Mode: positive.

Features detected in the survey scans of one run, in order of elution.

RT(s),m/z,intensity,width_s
303,256.958,3.9e3,4
304,255.013,3.6e3,2
305,255.945,1.5e4,52
305,236.999,5.4e3,2
305,443.233,4.0e3,3
306,535.205,1.8e4,2
306,318.106,1.2e4,3
308,208.943,6.4e3,178
308,282.907,4.4e3,3
309,214.252,1.1e4,3
309,134.117,5.9e3,125
310,279.092,9.5e3,6
310,348.988,6.7e3,4
310,126.994,5.0e3,2
310,251.000,4.0e3,4
310,327.007,3.7e3,3
310,329.005,3.7e3,4
310,350.985,6.6e3,4
310,274.182,4.6e3,2
311,184.002,1.4e4,244
311,419.241,5.7e3,2
311,327.177,4.2e3,2
312,256.299,7.7e3,3
312,289.104,4.3e3,3
312,158.961,1.2e4,110
312,288.291,5.8e3,3
312,462.345,4.3e3,2
313,255.010,4.1e3,20
314,344.281,1.0e4,3
314,282.903,4.5e3,13
314,218.151,6.0e3,27
314,219.899,3.7e3,32
315,272.933,8.5e3,3
315,82.014,6.4e3,228
316,185.114,7.3e3,108
316,237.002,4.9e3,7
316,272.936,9.5e3,13
317,847.255,7.2e3,2
317,847.058,7.1e3,3
317,462.342,3.9e3,2
317,839.463,1.2e4,3
317,839.662,1.2e4,3
317,839.861,8.2e3,3
317,839.262,1.1e4,3
317,846.854,6.1e3,3
317,847.451,4.6e3,3
317,840.063,4.3e3,3
317,839.058,3.9e3,4
319,174.128,2.6e4,3
319,298.274,7.0e3,2
319,175.129,3.9e3,3
321,324.235,2.0e4,3
321,256.954,4.0e3,54
322,239.966,9.3e3,241
322,272.933,8.9e3,3
322,236.999,5.2e3,8
325,437.193,2.6e4,3
325,415.209,8.4e3,3
325,464.357,7.1e3,2
325,453.166,7.9e3,3
326,268.264,1.2e4,2
326,605.551,6.4e3,54
326,603.534,4.2e3,28
326,429.368,2.6e4,2
326,346.198,2.2e4,3
327,159.076,1.6e4,2
327,325.139,1.5e4,3
327,307.128,1.5e4,2
327,459.633,1.4e4,2
327,482.323,1.3e4,2
327,230.122,1.1e4,3
327,521.216,9.5e3,3
327,538.205,4.9e3,2
327,475.444,4.9e3,2
327,462.253,3.5e3,3
328,255.942,1.2e4,1
328,168.025,4.1e3,55
329,218.151,4.3e3,3
329,370.295,6.4e3,2
329,395.327,4.0e3,3
329,337.235,5.5e3,5
329,603.529,3.8e3,4
330,468.308,9.5e3,3
330,293.210,6.5e3,2
330,393.308,4.0e3,2
330,457.229,1.2e4,2
330,147.035,4.6e3,129
330,225.090,3.6e3,2
331,362.889,3.0e4,3
331,316.054,1.2e4,2
331,318.878,1.2e4,2
331,273.956,7.4e3,2
331,259.992,4.3e3,3
331,167.013,1.9e4,120
331,118.065,1.7e4,81
331,539.209,1.6e4,2
331,272.936,9.1e3,9
332,318.300,2.7e4,3
332,531.266,8.6e3,2
332,258.278,7.0e3,3
332,255.010,4.0e3,6
333,255.945,1.3e4,22
333,236.999,5.0e3,28
333,256.171,4.3e3,3
333,272.200,1.7e4,2
333,177.956,4.0e3,3
334,459.379,7.0e3,3
334,218.151,4.7e3,3
335,282.903,4.8e3,5
335,440.335,5.1e3,3
335,225.914,4.5e3,4
335,455.382,9.4e3,3
336,455.386,9.1e3,3
336,272.933,8.1e3,4
336,426.261,6.7e3,3
336,603.534,4.6e3,56
337,382.317,1.7e4,3
337,175.133,8.0e3,3
337,321.133,7.2e3,3
337,104.107,2.3e4,3
337,282.277,1.5e4,3
337,490.289,1.1e4,3
337,149.059,8.7e3,3
337,552.260,5.8e3,3
337,262.637,4.8e3,3
337,295.607,4.3e3,2
338,253.633,2.2e4,3
338,177.955,3.9e3,4
338,396.310,7.5e3,2
339,263.201,2.1e4,3
339,476.275,4.0e3,3
340,350.252,5.1e3,3
340,518.325,1.5e4,3
340,278.638,4.5e3,3
341,350.256,5.9e3,6
341,237.002,4.4e3,3
341,384.297,3.9e3,3
341,542.323,7.7e3,3
341,218.151,4.5e3,25
342,272.933,8.2e3,5
343,266.284,2.1e4,3
343,322.271,2.1e4,2
343,252.266,1.1e4,3
343,264.268,8.6e3,2
343,384.242,3.5e3,3
344,255.942,1.2e4,3
344,149.060,8.9e3,3
344,441.210,3.6e3,3
345,272.936,8.1e3,2
346,416.337,2.0e4,3
346,358.170,5.5e3,3
346,445.340,5.1e3,4
346,358.166,5.2e3,3
346,99.513,4.3e3,45
346,363.147,4.2e3,3
346,454.327,3.6e3,3
346,272.933,7.8e3,4
346,410.267,7.6e3,3
346,245.618,5.1e3,3
347,374.318,2.9e4,3
347,396.298,7.5e3,3
347,82.015,5.8e3,37
347,245.615,5.6e3,3
347,447.181,4.8e3,3
347,225.911,4.6e3,100
347,282.907,4.0e3,3
347,242.285,8.9e3,3
347,73.532,5.1e3,121
348,267.139,6.6e3,4
348,578.275,5.7e3,5
348,266.641,2.9e4,4
348,516.305,1.2e4,3
348,61.008,8.5e3,119
348,308.616,3.8e3,4
348,398.316,6.3e3,3
348,790.557,4.1e3,46
349,456.307,1.0e4,3
349,304.301,2.0e4,3
349,258.278,1.5e4,3
350,255.193,2.9e4,3
350,482.322,1.2e4,3
351,498.356,2.5e4,3
351,268.656,8.9e3,3
351,277.236,8.4e3,3
351,322.294,5.9e3,3
351,790.561,3.8e3,2
352,321.264,2.2e4,3
352,511.157,1.8e4,3
352,527.131,1.2e4,3
352,760.587,9.1e3,3
352,256.299,6.5e3,3
352,366.321,4.8e3,3
352,387.271,3.7e3,4
352,284.295,3.1e4,3
352,790.556,4.2e3,26
352,324.288,4.1e3,3
353,258.623,6.3e3,2
353,337.274,2.0e4,3
353,526.295,9.6e3,3
353,473.195,7.3e3,3
